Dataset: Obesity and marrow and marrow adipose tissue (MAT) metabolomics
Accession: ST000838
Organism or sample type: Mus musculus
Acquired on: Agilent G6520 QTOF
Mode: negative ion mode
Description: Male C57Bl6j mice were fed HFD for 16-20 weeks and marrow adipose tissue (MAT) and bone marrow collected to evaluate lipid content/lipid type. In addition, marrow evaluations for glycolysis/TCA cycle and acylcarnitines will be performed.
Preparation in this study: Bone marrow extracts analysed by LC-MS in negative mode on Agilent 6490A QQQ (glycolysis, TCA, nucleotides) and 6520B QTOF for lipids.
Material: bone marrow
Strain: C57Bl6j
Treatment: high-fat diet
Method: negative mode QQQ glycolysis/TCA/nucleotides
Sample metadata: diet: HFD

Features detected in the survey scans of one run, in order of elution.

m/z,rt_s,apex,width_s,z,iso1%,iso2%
751.048,747,2.4e3,9,-,-,-
846.961,747,2.1e3,11,1,29,75
767.021,747,1.9e3,10,1,26,-
862.936,747,1.9e3,11,-,-,-
864.931,747,1.6e3,10,-,-,-
830.988,747,1.5e3,12,1,41,-
260.023,747,1.4e3,14,-,-,-
582.843,747,1.4e3,16,-,-,-
735.074,747,1.4e3,10,-,-,-
980.017,747,1.3e3,15,1,39,-
597.985,748,5.8e3,11,1,21,28
576.003,748,4.0e3,11,1,22,33
789.002,748,3.3e3,10,1,29,-
641.963,748,3.0e3,12,-,-,-
221.976,748,2.8e3,17,-,-,-
508.909,748,2.7e3,12,-,-,-
804.977,748,2.3e3,10,1,30,40
697.928,748,1.6e3,14,-,-,-
305.994,748,1.6e3,20,-,-,-
922.892,748,1.2e3,14,-,-,-
639.970,749,5.4e3,12,-,-,-
490.939,749,2.6e3,14,-,-,-
713.904,749,2.2e3,15,1,23,80
613.959,749,2.1e3,10,-,-,-
729.879,749,1.5e3,12,-,-,-
430.985,749,1.5e3,15,-,-,-
244.019,749,1.4e3,15,-,-,-
488.950,749,1.4e3,17,-,-,-
566.869,749,1.4e3,17,-,-,-
538.860,749,1.3e3,15,-,-,-
633.962,749,1.3e3,10,-,-,-
406.968,750,5.2e3,12,1,15,29
299.921,750,3.6e3,19,-,-,-
671.918,750,2.6e3,12,1,24,68
119.035,750,1.3e3,79,-,-,-
219.979,751,5.8e3,17,-,-,-
464.927,751,5.0e3,13,1,15,57
506.913,751,4.3e3,15,-,-,-
281.973,751,3.9e3,15,-,-,-
317.892,751,2.2e3,19,-,-,-
375.853,751,1.5e3,10,-,-,-
731.875,751,1.5e3,12,-,-,-
257.935,752,4.8e3,17,-,-,-
289.967,752,3.0e3,20,-,-,-
522.886,752,2.9e3,14,1,18,80
283.954,752,1.9e3,10,-,-,-
564.873,752,1.6e3,17,-,-,-
323.964,752,1.5e3,19,-,-,-
345.932,753,1.4e3,19,-,-,-
315.895,754,2.8e3,16,-,-,-
297.928,754,1.9e3,14,-,-,-
580.845,754,1.8e3,14,-,-,-
339.926,754,1.4e3,15,-,-,-
540.857,754,1.3e3,12,-,-,-
321.969,754,1.3e3,12,-,-,-
359.877,754,1.3e3,18,-,-,-
387.941,754,1.2e3,11,-,-,-
259.933,754,2.5e3,16,-,-,-
305.941,754,2.3e3,17,-,-,-
347.926,754,1.7e3,22,-,-,-
357.883,754,1.6e3,22,-,-,-
421.863,754,1.4e3,9,-,-,-
355.892,754,1.3e3,13,-,-,-
373.855,755,1.9e3,16,-,-,-
363.902,755,1.9e3,21,-,-,-
375.850,755,1.4e3,21,-,-,-
487.280,755,1.2e3,10,-,-,-
437.835,756,1.4e3,13,-,-,-
495.794,756,1.3e3,7,-,-,-
196.906,757,1.2e3,7,-,-,-
92.928,758,2.9e3,32,-,-,-
94.925,758,1.5e3,52,-,-,-
507.083,760,2.2e3,12,-,-,-
238.904,760,1.4e3,6,-,-,-
412.033,761,4.1e3,11,1,20,-
262.874,761,2.6e3,64,-,-,-
220.938,761,2.0e3,14,-,-,-
471.106,761,1.6e3,8,-,-,-
286.915,761,1.5e3,42,-,-,-
474.722,761,1.4e3,11,-,-,-
338.805,761,1.4e3,57,-,-,-
509.074,761,1.2e3,12,-,-,-
903.465,761,1.2e3,15,2,112,-
198.895,762,1.9e3,28,-,-,-
394.777,762,1.8e3,44,-,-,-
244.906,762,1.5e3,55,-,-,-
354.776,762,1.5e3,8,-,-,-
468.708,762,1.5e3,44,-,-,-
181.007,763,1.4e3,10,-,-,-
264.870,763,1.3e3,41,-,-,-
214.869,765,2.5e3,88,-,-,-
376.120,765,2.5e3,11,1,28,-
116.972,766,4.9e3,129,-,-,-
182.044,767,5.5e3,9,-,-,-
272.831,767,2.1e3,39,-,-,-
216.864,767,1.7e3,66,-,-,-
280.020,767,1.3e3,10,-,-,-
274.825,767,1.3e3,42,-,-,-
198.018,768,4.6e3,12,-,-,-
255.977,768,2.6e3,10,-,-,-
623.349,768,1.9e3,11,-,-,-
270.837,768,1.9e3,27,-,-,-
271.950,768,1.8e3,10,-,-,-
196.905,768,1.5e3,32,-,-,-
392.779,768,1.4e3,15,-,-,-
116.072,769,3.1e3,305,-,-,-
320.837,769,1.4e3,29,-,-,-
290.799,770,1.7e3,94,-,-,-
318.852,771,1.9e3,21,-,-,-
312.839,771,1.2e3,13,-,-,-
476.721,772,1.5e3,25,-,-,-
318.856,773,2.1e3,16,-,-,-
212.874,773,1.7e3,34,-,-,-
474.732,774,1.7e3,8,-,-,-
118.970,775,1.7e3,105,-,-,-
154.916,775,1.6e3,14,-,-,-
596.658,775,1.3e3,8,-,-,-
456.755,775,1.3e3,21,-,-,-
412.741,776,1.5e3,76,-,-,-
532.686,776,1.5e3,53,-,-,-
304.775,776,1.4e3,31,-,-,-
392.786,777,1.7e3,33,-,-,-
336.812,778,2.4e3,96,-,-,-
280.845,778,2.2e3,107,-,-,-
334.818,778,2.1e3,28,-,-,-
376.818,778,2.0e3,28,-,-,-
458.745,778,1.4e3,21,-,-,-
270.841,780,1.6e3,8,-,-,-
362.105,781,2.8e3,15,1,16,-
416.760,782,2.0e3,21,-,-,-
221.062,784,1.9e3,24,-,-,-
618.991,784,1.6e3,12,-,-,-
545.060,785,4.7e3,12,1,23,45
618.995,785,1.5e3,7,-,-,-
154.942,785,1.5e3,14,-,-,-
585.076,786,4.9e3,12,1,19,-
509.083,786,4.7e3,12,1,27,-
569.104,786,4.0e3,12,1,19,-
583.017,786,3.0e3,13,1,20,-
598.990,786,2.4e3,12,-,-,-
461.951,786,2.2e3,12,-,-,-
416.029,786,1.6e3,12,-,-,-
549.899,786,1.5e3,13,-,-,-
620.988,786,1.4e3,10,-,-,-
567.043,786,1.3e3,11,-,-,-
634.966,786,1.3e3,14,-,-,-
477.927,787,1.7e3,12,-,-,-
280.240,787,1.3e3,17,-,-,-
455.087,787,1.3e3,52,-,-,-
540.056,788,2.8e3,13,-,-,-
595.320,790,4.9e3,13,1,32,15
288.803,790,2.6e3,112,-,-,-
294.875,790,1.4e3,12,-,-,-
135.034,790,1.4e3,129,-,-,-
253.050,791,4.8e3,13,1,11,-
436.080,791,2.5e3,38,-,-,-
291.007,791,2.0e3,12,-,-,-
296.869,791,1.2e3,6,-,-,-
198.898,792,1.2e3,37,-,-,-
278.848,793,4.5e3,113,-,-,-
354.779,793,2.0e3,101,-,-,-
416.765,793,1.9e3,10,-,-,-
619.321,793,1.7e3,14,1,39,-
238.912,793,1.5e3,13,-,-,-
421.071,794,2.5e3,53,-,-,-
378.135,794,2.3e3,15,-,-,-
249.976,794,2.0e3,99,-,-,-
643.322,794,1.8e3,14,1,52,-
238.909,794,1.7e3,18,-,-,-
278.922,794,1.3e3,18,-,-,-
306.772,795,1.4e3,46,-,-,-
530.698,796,1.5e3,37,-,-,-
538.700,796,1.3e3,36,-,-,-
456.760,797,1.7e3,13,-,-,-
366.757,797,1.3e3,15,-,-,-
310.851,798,1.8e3,7,-,-,-
410.749,799,2.2e3,109,-,-,-
302.890,799,2.1e3,110,-,-,-
476.718,799,1.3e3,54,-,-,-
288.122,800,1.7e3,13,-,-,-
312.844,800,1.3e3,24,-,-,-
188.936,800,1.3e3,12,-,-,-
474.724,802,1.9e3,30,-,-,-
394.783,802,1.6e3,14,-,-,-
326.849,802,1.5e3,52,-,-,-
328.819,803,1.3e3,7,-,-,-
196.909,803,1.3e3,12,-,-,-
400.786,804,2.0e3,102,-,-,-
272.833,804,1.7e3,30,-,-,-
428.715,804,1.6e3,37,-,-,-
342.827,805,2.5e3,100,-,-,-
360.836,805,1.2e3,7,-,-,-
376.822,806,2.1e3,30,-,-,-
466.731,806,1.2e3,21,-,-,-
260.880,807,2.7e3,105,-,-,-
458.751,807,1.2e3,43,-,-,-
138.942,808,3.5e3,114,-,-,-
514.731,808,1.2e3,28,-,-,-
318.864,809,2.8e3,14,-,-,-
450.754,809,1.4e3,32,-,-,-
